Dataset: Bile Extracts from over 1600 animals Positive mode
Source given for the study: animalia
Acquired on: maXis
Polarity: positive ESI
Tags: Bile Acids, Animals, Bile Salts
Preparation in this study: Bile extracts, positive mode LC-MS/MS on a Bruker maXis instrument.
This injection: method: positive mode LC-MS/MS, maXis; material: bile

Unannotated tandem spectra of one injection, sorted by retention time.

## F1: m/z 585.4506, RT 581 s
158.964 | 0.06
200.952 | 0.08
301.219 | 0.06
304.223 | 0.10
331.216 | 0.19
529.393 | 0.08
530.383 | 0.06
582.550 | 0.06
583.505 | 0.07
585.444 | 1.00

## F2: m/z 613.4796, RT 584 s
209.115 | 0.09
216.927 | 0.14
226.951 | 0.11
283.263 | 0.11
331.220 | 0.92
332.203 | 0.11
332.235 | 0.15
333.243 | 0.15
335.252 | 0.66
613.476 | 1.00

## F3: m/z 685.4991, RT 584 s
216.923 | 0.15
315.240 | 0.05
335.253 | 0.09
336.255 | 0.10
349.166 | 0.05
349.232 | 0.12
617.514 | 1.00
618.514 | 0.39
619.510 | 0.07

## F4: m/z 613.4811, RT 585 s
135.003 | 0.05
216.925 | 0.11
226.954 | 0.07
331.224 | 1.00
332.227 | 0.24
333.228 | 0.24
335.255 | 0.41
611.493 | 0.04
613.481 | 0.91

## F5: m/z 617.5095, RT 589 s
216.923 | 0.09
333.236 | 0.48
334.240 | 0.10
335.253 | 0.25
336.257 | 0.06
339.228 | 0.07
614.491 | 0.06
615.143 | 0.10
615.498 | 0.56
617.512 | 1.00

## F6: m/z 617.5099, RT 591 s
216.923 | 0.20
226.949 | 0.16
331.223 | 0.11
333.237 | 0.44
334.241 | 0.10
335.255 | 0.39
337.214 | 0.48
614.481 | 0.11
615.498 | 0.55
617.514 | 1.00

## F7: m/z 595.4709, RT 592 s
135.005 | 0.07
200.952 | 0.10
216.926 | 0.07
303.227 | 0.18
315.229 | 1.00
316.222 | 0.19
337.188 | 0.12
337.224 | 0.07
554.413 | 0.06
592.493 | 0.06

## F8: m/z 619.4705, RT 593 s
158.962 | 0.16
226.939 | 0.28
333.242 | 0.13
337.214 | 0.55
338.222 | 0.27
393.967 | 0.15
477.961 | 0.17
540.013 | 0.41
558.047 | 0.14
617.514 | 1.00

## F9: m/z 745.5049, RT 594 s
200.956 | 0.07
270.978 | 0.06
673.624 | 0.04
685.439 | 1.00
686.446 | 0.50
687.448 | 0.17
688.415 | 0.04
743.569 | 0.05

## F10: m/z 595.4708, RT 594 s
95.089 | 0.07
111.139 | 0.07
173.139 | 0.07
200.947 | 0.11
303.219 | 0.10
304.201 | 0.09
315.175 | 0.10
315.226 | 1.00
316.226 | 0.25
317.244 | 0.08

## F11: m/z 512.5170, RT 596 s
158.960 | 0.01
510.491 | 0.01
512.518 | 1.00

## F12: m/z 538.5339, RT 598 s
128.954 | 0.02
135.003 | 0.02
149.019 | 0.03
200.950 | 0.07
256.264 | 0.02
264.275 | 0.03
282.291 | 0.03
284.283 | 0.02
536.527 | 0.02
538.533 | 1.00

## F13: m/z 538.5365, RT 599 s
200.952 | 0.08
226.950 | 0.03
264.257 | 0.02
282.278 | 0.05
299.291 | 0.02
336.923 | 0.02
536.325 | 0.02
536.486 | 0.03
536.519 | 0.03
538.531 | 1.00

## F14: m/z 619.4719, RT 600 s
226.957 | 0.24
264.270 | 0.39
331.972 | 0.19
337.210 | 0.79
363.231 | 0.30
393.968 | 0.24
477.988 | 0.30
540.013 | 1.00
616.491 | 0.42
617.511 | 0.91

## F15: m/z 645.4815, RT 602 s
264.230 | 0.12
264.266 | 1.00
282.278 | 0.14
333.231 | 0.09
363.223 | 0.79
364.229 | 0.10
577.482 | 0.08
642.514 | 0.14
643.468 | 0.16
643.532 | 0.23

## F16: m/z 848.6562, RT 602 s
158.963 | 0.20
200.945 | 0.07
216.914 | 0.12
226.919 | 0.06
226.947 | 0.26
295.914 | 0.07
685.425 | 0.07
721.571 | 0.11
722.572 | 0.07
848.661 | 1.00

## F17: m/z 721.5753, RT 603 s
200.952 | 0.08
218.915 | 0.08
226.950 | 0.14
439.317 | 0.27
542.476 | 0.12
666.483 | 0.08
685.420 | 0.28
719.527 | 0.09
719.578 | 0.09
721.573 | 1.00

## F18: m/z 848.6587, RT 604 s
158.963 | 0.25
185.119 | 0.06
200.944 | 0.07
216.926 | 0.10
226.953 | 0.25
227.945 | 0.04
721.555 | 0.05
721.604 | 0.08
725.556 | 0.05
848.661 | 1.00

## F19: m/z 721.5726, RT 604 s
158.964 | 0.14
200.953 | 0.13
216.921 | 0.17
226.956 | 0.16
439.319 | 0.21
542.493 | 0.20
666.461 | 0.12
685.402 | 0.29
685.434 | 0.36
721.573 | 1.00

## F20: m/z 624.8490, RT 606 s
158.963 | 0.25
216.921 | 0.35
218.906 | 0.07
226.949 | 0.33
264.267 | 0.10
539.998 | 0.16
558.001 | 0.11
622.029 | 1.00
623.008 | 0.17
623.045 | 0.20

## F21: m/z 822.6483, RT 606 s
200.950 | 0.10
216.921 | 0.13
226.951 | 0.16
264.259 | 0.16
282.266 | 0.08
362.919 | 0.07
685.444 | 0.07
691.524 | 0.10
695.563 | 0.07
822.650 | 1.00

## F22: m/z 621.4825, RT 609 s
158.961 | 0.23
216.924 | 0.30
226.950 | 0.23
264.269 | 0.18
339.226 | 1.00
340.235 | 0.17
477.987 | 0.20
540.005 | 0.28
558.022 | 0.14
619.525 | 0.61

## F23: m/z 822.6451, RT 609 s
146.983 | 0.08
158.959 | 0.12
216.926 | 0.15
218.917 | 0.07
226.956 | 0.13
294.927 | 0.07
642.570 | 0.07
691.473 | 0.07
752.424 | 0.07
822.640 | 1.00

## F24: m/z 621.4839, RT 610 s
226.949 | 0.39
264.267 | 0.33
335.260 | 0.22
339.231 | 0.96
365.246 | 0.25
393.971 | 0.21
477.989 | 0.26
539.994 | 0.44
558.015 | 0.21
619.535 | 1.00

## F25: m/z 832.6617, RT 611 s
158.961 | 0.22
216.929 | 0.17
218.921 | 0.16
226.888 | 0.07
226.954 | 0.52
270.977 | 0.13
352.891 | 0.08
693.561 | 0.08
695.562 | 0.08
832.664 | 1.00

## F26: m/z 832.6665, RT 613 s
158.961 | 0.06
203.043 | 0.05
216.924 | 0.13
218.919 | 0.04
226.957 | 0.19
227.958 | 0.04
270.969 | 0.04
420.881 | 0.08
764.483 | 0.04
832.667 | 1.00

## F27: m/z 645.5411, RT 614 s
200.948 | 0.11
226.952 | 0.09
264.263 | 0.98
335.250 | 0.25
361.264 | 0.12
363.283 | 0.10
365.240 | 0.33
642.507 | 0.09
643.536 | 0.29
645.542 | 1.00

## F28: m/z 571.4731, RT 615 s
162.049 | 0.09
176.057 | 0.10
216.922 | 0.08
315.180 | 0.12
315.227 | 1.00
316.231 | 0.24
317.241 | 0.08
568.584 | 0.14
569.583 | 0.11
571.475 | 0.10

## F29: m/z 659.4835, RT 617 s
226.958 | 0.06
301.216 | 0.05
302.227 | 0.04
591.491 | 1.00
592.496 | 0.49
593.494 | 0.14

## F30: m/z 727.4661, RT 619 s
591.495 | 1.00
592.495 | 0.48
593.500 | 0.10
685.435 | 0.16
686.436 | 0.10
725.582 | 0.06

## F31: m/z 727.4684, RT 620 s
158.959 | 0.09
542.491 | 0.05
591.347 | 0.06
591.492 | 1.00
592.499 | 0.48
593.456 | 0.05
593.510 | 0.12
685.432 | 0.22
686.441 | 0.15
687.436 | 0.06

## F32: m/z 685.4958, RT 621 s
167.055 | 0.18
225.041 | 0.23
239.094 | 0.30
299.061 | 0.23
355.071 | 0.21
359.027 | 0.49
360.023 | 0.13
429.087 | 0.14
617.510 | 1.00
618.510 | 0.40

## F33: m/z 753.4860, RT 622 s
135.003 | 0.04
617.402 | 0.05
617.506 | 1.00
618.424 | 0.06
618.511 | 0.39
619.517 | 0.10

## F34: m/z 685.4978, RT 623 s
167.055 | 0.17
225.043 | 0.14
239.092 | 0.17
355.059 | 0.10
359.028 | 0.29
360.029 | 0.11
429.082 | 0.11
617.512 | 1.00
618.511 | 0.39
619.534 | 0.09

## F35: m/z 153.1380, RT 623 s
96.085 | 0.07
98.081 | 0.05
111.089 | 0.03
125.089 | 0.03
125.110 | 0.07
126.110 | 0.03
137.110 | 0.06
153.139 | 1.00

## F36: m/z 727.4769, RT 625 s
542.498 | 0.08
591.397 | 0.17
591.496 | 1.00
592.413 | 0.13
592.500 | 0.46
593.494 | 0.11
685.440 | 0.36
686.409 | 0.19
686.444 | 0.18
725.590 | 0.17

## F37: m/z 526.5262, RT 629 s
143.357 | 0.05
256.906 | 0.05
526.531 | 1.00

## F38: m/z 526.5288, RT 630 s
158.952 | 0.06
188.004 | 0.06
241.054 | 0.05
322.975 | 0.05
389.164 | 0.05
526.527 | 1.00

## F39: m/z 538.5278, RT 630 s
200.955 | 0.07
226.930 | 0.05
264.224 | 0.06
335.026 | 0.05
535.339 | 0.06
538.533 | 1.00

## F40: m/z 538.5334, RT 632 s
135.005 | 0.14
200.911 | 0.05
200.953 | 0.28
219.049 | 0.05
253.237 | 0.06
336.970 | 0.06
428.936 | 0.05
536.483 | 0.07
538.534 | 1.00

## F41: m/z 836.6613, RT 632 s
158.965 | 0.16
200.958 | 0.08
226.951 | 1.00
227.961 | 0.14
294.939 | 0.26
301.916 | 0.06
362.923 | 0.47
430.901 | 0.13
701.579 | 0.06
836.669 | 0.87

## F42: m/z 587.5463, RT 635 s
134.998 | 0.05
176.065 | 0.04
226.949 | 0.06
244.980 | 0.04
251.002 | 0.04
277.143 | 0.04
584.467 | 0.04
585.460 | 0.07
585.554 | 0.04
587.549 | 1.00

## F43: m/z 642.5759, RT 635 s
163.033 | 0.06
176.066 | 0.09
226.950 | 0.11
264.257 | 0.06
283.267 | 0.11
284.254 | 0.09
284.281 | 0.06
301.212 | 0.06
573.518 | 0.07
642.583 | 1.00

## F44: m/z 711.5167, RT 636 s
226.953 | 0.20
241.074 | 0.08
642.586 | 1.00
643.437 | 0.11
643.569 | 0.54
644.491 | 0.11
644.536 | 0.23
645.536 | 0.07
646.576 | 0.07
709.558 | 0.12

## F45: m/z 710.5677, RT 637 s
216.921 | 0.07
226.948 | 0.08
642.448 | 0.10
642.579 | 1.00
643.309 | 0.05
643.400 | 0.11
643.580 | 0.47
644.545 | 0.17
644.581 | 0.15
645.529 | 0.09

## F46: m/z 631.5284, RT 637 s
158.966 | 0.59
176.977 | 0.06
226.885 | 0.06
226.951 | 1.00
247.014 | 0.05
325.213 | 0.06
349.283 | 0.06
357.056 | 0.06
629.553 | 0.12
631.520 | 0.26

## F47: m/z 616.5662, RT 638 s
135.005 | 0.09
199.073 | 0.07
216.928 | 0.06
226.949 | 0.10
264.277 | 0.08
282.285 | 0.10
286.277 | 0.06
614.563 | 0.06
614.598 | 0.08
616.560 | 1.00

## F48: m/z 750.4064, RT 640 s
616.562 | 0.09
709.379 | 1.00
710.266 | 0.05
710.386 | 0.45
711.379 | 0.54
712.381 | 0.16
713.387 | 0.05
750.407 | 0.05

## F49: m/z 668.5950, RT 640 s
135.002 | 0.14
200.954 | 0.05
226.958 | 0.05
264.272 | 0.04
283.264 | 0.04
311.225 | 0.04
311.296 | 0.26
312.299 | 0.05
666.637 | 0.06
668.596 | 1.00

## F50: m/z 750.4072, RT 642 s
616.557 | 0.08
709.260 | 0.09
709.378 | 1.00
710.384 | 0.55
711.382 | 0.60
712.379 | 0.17
713.386 | 0.05

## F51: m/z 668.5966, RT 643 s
135.003 | 0.05
226.952 | 0.16
270.973 | 0.05
311.291 | 0.23
312.296 | 0.09
317.242 | 0.11
362.934 | 0.04
599.485 | 0.09
600.502 | 0.06
668.592 | 1.00

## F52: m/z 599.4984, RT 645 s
158.956 | 0.07
162.054 | 0.05
200.956 | 0.06
226.942 | 0.05
305.248 | 0.09
317.244 | 1.00
318.246 | 0.16
343.258 | 0.09
597.472 | 0.07
599.498 | 0.10

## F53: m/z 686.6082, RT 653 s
226.947 | 0.08
301.202 | 0.09
317.207 | 0.42
318.198 | 0.12
619.408 | 0.19
619.518 | 1.00
620.527 | 0.52
621.487 | 0.10
621.537 | 0.19
686.603 | 0.49

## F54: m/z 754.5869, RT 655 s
226.947 | 0.06
619.447 | 0.18
619.525 | 1.00
620.527 | 0.39
621.488 | 0.07
621.530 | 0.13
686.603 | 0.33
687.607 | 0.16
688.605 | 0.33
689.619 | 0.16

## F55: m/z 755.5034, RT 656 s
158.967 | 0.06
619.527 | 1.00
620.528 | 0.33
621.504 | 0.10
686.502 | 0.07
686.609 | 0.43
687.539 | 0.08
687.610 | 0.10
688.618 | 0.40
689.641 | 0.17

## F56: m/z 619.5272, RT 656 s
149.023 | 0.28
264.269 | 0.79
331.952 | 0.34
393.966 | 0.49
455.989 | 0.56
539.984 | 0.38
540.020 | 0.30
558.015 | 0.38
617.507 | 0.27
619.535 | 1.00

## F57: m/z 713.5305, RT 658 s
176.068 | 0.06
308.136 | 0.04
345.225 | 0.04
512.298 | 0.05
645.436 | 0.10
645.545 | 1.00
646.405 | 0.04
646.543 | 0.35
647.517 | 0.10
711.464 | 0.05

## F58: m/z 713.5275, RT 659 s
176.063 | 0.09
226.953 | 0.07
327.195 | 0.06
643.480 | 0.06
645.373 | 0.07
645.530 | 1.00
646.540 | 0.82
647.552 | 0.13
656.584 | 0.06
711.150 | 0.07

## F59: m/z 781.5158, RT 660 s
158.964 | 0.25
226.951 | 0.15
575.490 | 0.07
645.421 | 0.07
645.530 | 1.00
646.247 | 0.08
646.422 | 0.06
646.548 | 0.46
647.530 | 0.17
657.561 | 0.07

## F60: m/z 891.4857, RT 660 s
158.964 | 0.48
169.053 | 0.05
200.954 | 0.06
226.950 | 1.00
227.959 | 0.08
294.936 | 0.11
619.533 | 0.05
620.488 | 0.06
756.538 | 0.05

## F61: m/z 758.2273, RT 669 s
167.055 | 0.52
225.042 | 0.27
239.097 | 0.47
299.062 | 1.00
300.064 | 0.26
355.066 | 0.41
359.029 | 0.57
415.035 | 0.30
619.532 | 0.33
620.527 | 0.28

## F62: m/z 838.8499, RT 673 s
158.965 | 0.24
226.951 | 1.00
227.957 | 0.07
270.975 | 0.07
294.922 | 0.10
362.883 | 0.09
362.924 | 0.26
363.931 | 0.05
430.890 | 0.09
430.922 | 0.13

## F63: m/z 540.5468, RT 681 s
132.988 | 0.01
134.016 | 0.03
135.001 | 0.15
158.962 | 0.02
184.976 | 0.01
200.943 | 0.03
202.984 | 0.01
226.949 | 0.01
538.525 | 0.08
540.547 | 1.00

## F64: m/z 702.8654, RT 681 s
158.963 | 0.30
184.073 | 0.11
226.904 | 0.06
226.949 | 1.00
227.950 | 0.04
294.941 | 0.06
362.923 | 0.08

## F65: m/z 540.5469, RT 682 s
135.002 | 0.11
158.967 | 0.01
200.951 | 0.02
202.994 | 0.01
226.950 | 0.02
270.980 | 0.02
336.984 | 0.01
538.499 | 0.03
538.536 | 0.05
540.546 | 1.00

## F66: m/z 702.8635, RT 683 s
158.965 | 0.30
184.074 | 0.10
226.951 | 1.00
294.937 | 0.11
362.924 | 0.07

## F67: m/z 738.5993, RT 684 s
158.957 | 0.04
226.944 | 0.07
670.610 | 1.00
671.611 | 0.46
672.613 | 0.10
674.599 | 0.06

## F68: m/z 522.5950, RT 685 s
158.967 | 0.07
249.919 | 0.08
268.250 | 0.05
270.312 | 0.08
298.344 | 0.07
318.199 | 0.06
319.099 | 0.05
386.981 | 0.05
390.238 | 0.05
522.590 | 1.00

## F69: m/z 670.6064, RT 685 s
107.971 | 0.01
135.002 | 0.02
158.963 | 0.02
226.957 | 0.02
260.945 | 0.01
270.978 | 0.01
311.293 | 0.04
312.280 | 0.01
667.640 | 0.01
670.601 | 1.00

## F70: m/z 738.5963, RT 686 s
670.607 | 1.00
671.610 | 0.51
672.621 | 0.13
674.594 | 0.05

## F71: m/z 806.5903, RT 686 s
670.606 | 1.00
671.613 | 0.40
672.621 | 0.13
674.609 | 0.05

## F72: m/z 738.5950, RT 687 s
670.606 | 1.00
671.612 | 0.45
672.616 | 0.12

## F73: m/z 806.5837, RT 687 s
670.607 | 1.00
671.614 | 0.47
672.617 | 0.13

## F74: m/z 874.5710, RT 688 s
158.964 | 0.85
226.951 | 1.00
227.954 | 0.06
670.602 | 0.40
671.616 | 0.12

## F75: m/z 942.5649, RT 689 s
158.965 | 0.39
226.950 | 1.00
294.932 | 0.10
670.612 | 0.13
671.620 | 0.10

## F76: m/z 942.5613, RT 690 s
158.964 | 0.31
226.950 | 1.00
294.939 | 0.12
670.611 | 0.19
671.612 | 0.06

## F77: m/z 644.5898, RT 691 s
135.002 | 0.06
252.269 | 0.15
264.163 | 0.07
264.266 | 1.00
282.234 | 0.10
282.275 | 0.22
644.597 | 0.78

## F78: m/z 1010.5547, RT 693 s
158.935 | 0.06
158.964 | 0.26
226.951 | 1.00
294.936 | 0.07
362.921 | 0.07
670.606 | 0.11
671.610 | 0.04

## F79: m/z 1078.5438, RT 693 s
158.964 | 0.13
226.951 | 1.00
294.935 | 0.18
362.839 | 0.04
362.925 | 0.20
670.614 | 0.04

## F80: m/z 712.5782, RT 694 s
226.948 | 0.06
644.592 | 1.00
645.488 | 0.10
645.600 | 0.71
646.593 | 0.15

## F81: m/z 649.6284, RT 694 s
252.270 | 0.13
264.266 | 1.00
265.270 | 0.18
282.279 | 0.16

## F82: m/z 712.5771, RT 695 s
158.964 | 0.08
373.233 | 0.04
440.950 | 0.04
644.594 | 1.00
645.509 | 0.07
645.592 | 0.47
646.605 | 0.15

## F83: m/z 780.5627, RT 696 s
134.998 | 0.06
158.964 | 0.07
177.022 | 0.07
226.950 | 0.25
373.242 | 0.06
644.433 | 0.08
644.595 | 1.00
645.597 | 0.36
646.595 | 0.16
778.615 | 0.06

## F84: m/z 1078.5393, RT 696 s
158.963 | 0.11
226.953 | 1.00
294.934 | 0.19
362.893 | 0.06
362.928 | 0.15
430.911 | 0.06

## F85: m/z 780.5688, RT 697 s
134.997 | 0.13
226.952 | 0.24
372.949 | 0.08
644.342 | 0.08
644.451 | 0.18
644.596 | 1.00
645.476 | 0.10
645.602 | 0.35
646.587 | 0.14
778.599 | 0.08

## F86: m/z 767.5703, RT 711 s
135.004 | 0.10
148.001 | 0.06
158.965 | 0.09
226.951 | 1.00
270.982 | 0.05
294.935 | 0.10
362.929 | 0.10
488.275 | 0.08
699.572 | 0.11
700.606 | 0.13

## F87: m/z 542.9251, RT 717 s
135.002 | 0.52
200.948 | 0.06
202.992 | 0.06
270.968 | 0.07
540.443 | 0.09
540.542 | 1.00
541.322 | 0.04

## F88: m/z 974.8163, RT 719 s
158.962 | 0.12
200.951 | 0.07
226.952 | 1.00
227.951 | 0.06
228.954 | 0.08
294.935 | 0.10
362.917 | 0.26
430.823 | 0.08
430.912 | 0.30
498.901 | 0.14

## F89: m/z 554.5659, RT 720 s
135.000 | 0.06
158.964 | 0.13
216.923 | 0.06
348.966 | 0.05
477.176 | 0.05
552.500 | 0.05
552.546 | 0.07
554.566 | 1.00

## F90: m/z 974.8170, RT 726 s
158.964 | 0.30
216.927 | 0.19
226.950 | 1.00
270.980 | 0.11
294.934 | 0.25
362.928 | 0.52
363.933 | 0.10
430.913 | 0.46
498.887 | 0.13
566.889 | 0.17

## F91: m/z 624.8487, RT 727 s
158.966 | 0.21
216.923 | 0.32
226.948 | 0.41
282.279 | 0.11
539.977 | 0.16
540.011 | 0.19
621.881 | 0.07
621.952 | 0.19
622.022 | 1.00
623.030 | 0.18

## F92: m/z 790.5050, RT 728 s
184.074 | 0.15
216.924 | 0.06
226.949 | 0.12
510.266 | 1.00
511.266 | 0.31
512.252 | 0.09
542.491 | 0.09
666.444 | 0.05
666.494 | 0.09
790.506 | 0.96

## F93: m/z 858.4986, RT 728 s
216.924 | 0.08
226.952 | 0.20
510.267 | 0.33
666.487 | 0.13
725.572 | 0.10
790.351 | 0.09
790.389 | 0.14
790.503 | 1.00
791.503 | 0.46
792.515 | 0.16

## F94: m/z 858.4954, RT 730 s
226.957 | 0.15
510.239 | 0.23
542.490 | 0.40
666.479 | 0.47
725.552 | 0.24
790.506 | 1.00
791.449 | 0.13
791.517 | 0.50
792.481 | 0.13
792.524 | 0.18

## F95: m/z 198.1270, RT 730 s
123.030 | 0.10
137.123 | 0.07
153.040 | 0.07
153.056 | 0.09
166.080 | 0.08
169.044 | 0.16
169.072 | 0.07
181.116 | 1.00
182.110 | 0.16
198.129 | 0.14

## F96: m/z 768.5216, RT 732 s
148.004 | 0.21
158.963 | 0.15
226.951 | 1.00
227.954 | 0.06
294.935 | 0.07
362.924 | 0.14
430.909 | 0.09
488.274 | 0.28
489.276 | 0.08

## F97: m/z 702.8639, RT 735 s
158.964 | 0.23
184.073 | 0.81
185.074 | 0.05
226.951 | 1.00
362.922 | 0.11
430.914 | 0.04

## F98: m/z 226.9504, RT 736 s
100.067 | 0.04
103.936 | 0.04
121.963 | 0.06
144.977 | 0.05
162.957 | 0.06
162.989 | 1.00
163.999 | 0.09
164.989 | 0.31
172.095 | 0.05
172.987 | 0.19

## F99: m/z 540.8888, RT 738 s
148.003 | 0.23
158.967 | 0.08
174.949 | 0.11
200.949 | 1.00
226.954 | 0.24
395.249 | 0.08
413.256 | 0.09
484.226 | 0.10
502.259 | 0.08
503.273 | 0.07

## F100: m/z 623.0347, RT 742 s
331.946 | 0.09
391.962 | 0.10
393.966 | 0.24
415.974 | 0.17
455.983 | 0.22
475.991 | 0.26
477.987 | 0.35
540.006 | 0.83
558.014 | 0.42
623.032 | 1.00

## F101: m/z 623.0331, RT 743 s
393.963 | 0.29
413.979 | 0.19
415.967 | 0.18
455.988 | 0.20
475.988 | 0.23
477.987 | 0.37
539.939 | 0.16
540.006 | 1.00
558.016 | 0.36
623.036 | 0.84

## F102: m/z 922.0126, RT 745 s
158.968 | 0.08
184.080 | 0.07
226.948 | 0.05
288.881 | 0.05
288.921 | 0.06
301.139 | 0.17
337.268 | 0.05
544.538 | 0.05
648.647 | 0.05
922.019 | 1.00

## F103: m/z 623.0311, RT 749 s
393.967 | 0.19
413.978 | 0.12
415.975 | 0.16
455.988 | 0.20
475.997 | 0.19
477.990 | 0.41
540.007 | 1.00
540.999 | 0.12
558.017 | 0.33
623.034 | 0.97

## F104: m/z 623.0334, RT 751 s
331.954 | 0.14
393.969 | 0.20
413.975 | 0.14
415.973 | 0.11
455.989 | 0.22
475.992 | 0.21
477.990 | 0.37
540.008 | 0.96
558.019 | 0.33
623.031 | 1.00

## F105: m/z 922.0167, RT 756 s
200.994 | 0.02
301.070 | 0.03
301.139 | 0.13
302.137 | 0.05
339.913 | 0.02
622.037 | 0.03
677.985 | 0.03
789.969 | 0.04
850.670 | 0.02
922.015 | 1.00

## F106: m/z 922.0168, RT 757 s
271.124 | 0.03
301.137 | 0.23
302.148 | 0.03
622.003 | 0.03
632.638 | 0.02
678.980 | 0.03
708.248 | 0.03
789.969 | 0.03
790.006 | 0.03
922.016 | 1.00

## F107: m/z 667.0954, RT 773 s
539.996 | 0.09
621.884 | 0.06
621.955 | 0.18
622.027 | 1.00
623.033 | 0.19

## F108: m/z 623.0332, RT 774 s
331.953 | 0.15
393.970 | 0.25
413.977 | 0.15
415.970 | 0.15
455.986 | 0.26
475.992 | 0.24
477.988 | 0.43
540.005 | 0.98
558.018 | 0.33
623.032 | 1.00

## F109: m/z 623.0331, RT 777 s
331.953 | 0.12
393.970 | 0.23
413.976 | 0.16
415.970 | 0.15
455.989 | 0.20
475.993 | 0.25
477.988 | 0.44
540.006 | 1.00
558.017 | 0.35
623.031 | 0.87

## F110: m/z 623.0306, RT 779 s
331.953 | 0.12
393.970 | 0.24
413.975 | 0.15
415.973 | 0.15
455.988 | 0.21
475.992 | 0.26
477.988 | 0.40
540.007 | 0.99
558.014 | 0.33
623.031 | 1.00

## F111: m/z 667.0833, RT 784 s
393.963 | 0.04
540.009 | 0.15
621.909 | 0.05
622.027 | 1.00
623.016 | 0.14
623.042 | 0.16
